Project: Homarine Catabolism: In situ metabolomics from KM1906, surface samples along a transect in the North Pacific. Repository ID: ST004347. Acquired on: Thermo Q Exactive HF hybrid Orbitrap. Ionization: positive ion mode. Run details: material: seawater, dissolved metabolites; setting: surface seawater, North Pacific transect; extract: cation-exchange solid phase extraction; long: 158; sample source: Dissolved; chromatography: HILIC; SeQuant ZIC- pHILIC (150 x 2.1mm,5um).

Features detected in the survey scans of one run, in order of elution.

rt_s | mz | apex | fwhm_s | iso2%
1075 | 99.075 | 1.8e4 | 7 | -
1075 | 484.832 | 1.7e4 | 23 | -
1076 | 300.844 | 6.4e4 | 20 | -
1076 | 640.786 | 2.4e4 | 23 | -
1076 | 540.741 | 2.0e4 | 13 | -
1076 | 522.817 | 1.9e4 | 21 | -
1077 | 384.829 | 2.8e4 | 22 | -
1077 | 369.861 | 2.5e4 | 14 | -
1077 | 137.082 | 2.5e4 | 44 | -
1077 | 359.872 | 1.6e4 | 19 | -
1077 | 209.154 | 1.5e4 | 62 | -
1078 | 328.834 | 6.9e4 | 22 | -
1078 | 322.826 | 3.1e4 | 13 | -
1078 | 584.791 | 2.5e4 | 23 | -
1078 | 480.818 | 2.2e4 | 26 | -
1080 | 229.199 | 1.8e4 | 26 | -
1081 | 124.041 | 2.0e4 | 35 | -
1081 | 356.280 | 1.9e4 | 201 | -
1082 | 105.070 | 1.8e4 | 93 | -
1082 | 82.053 | 1.5e4 | 6 | -
1083 | 77.039 | 2.9e4 | 21 | -
1083 | 300.928 | 2.0e4 | 64 | -
1083 | 158.118 | 1.6e4 | 36 | -
1084 | 63.064 | 1.5e4 | 23 | -
1085 | 261.143 | 1.7e4 | 19 | -
1085 | 578.868 | 1.5e4 | 17 | -
1086 | 172.116 | 1.6e4 | 20 | -
1086 | 357.973 | 1.5e4 | 21 | -
1087 | 474.894 | 6.4e4 | 182 | -
1088 | 128.082 | 1.5e4 | 6 | -
1089 | 600.849 | 1.7e4 | 75 | -
1090 | 391.961 | 8.7e4 | 123 | -
1090 | 469.938 | 3.8e4 | 112 | -
1090 | 124.041 | 1.7e4 | 18 | -
1092 | 136.950 | 3.5e4 | 21 | -
1092 | 298.903 | 2.1e4 | 15 | -
1093 | 475.893 | 2.6e4 | 17 | -
1094 | 504.861 | 1.5e4 | 16 | -
1094 | 111.039 | 1.5e4 | 7 | -
1096 | 159.149 | 2.0e4 | 11 | -
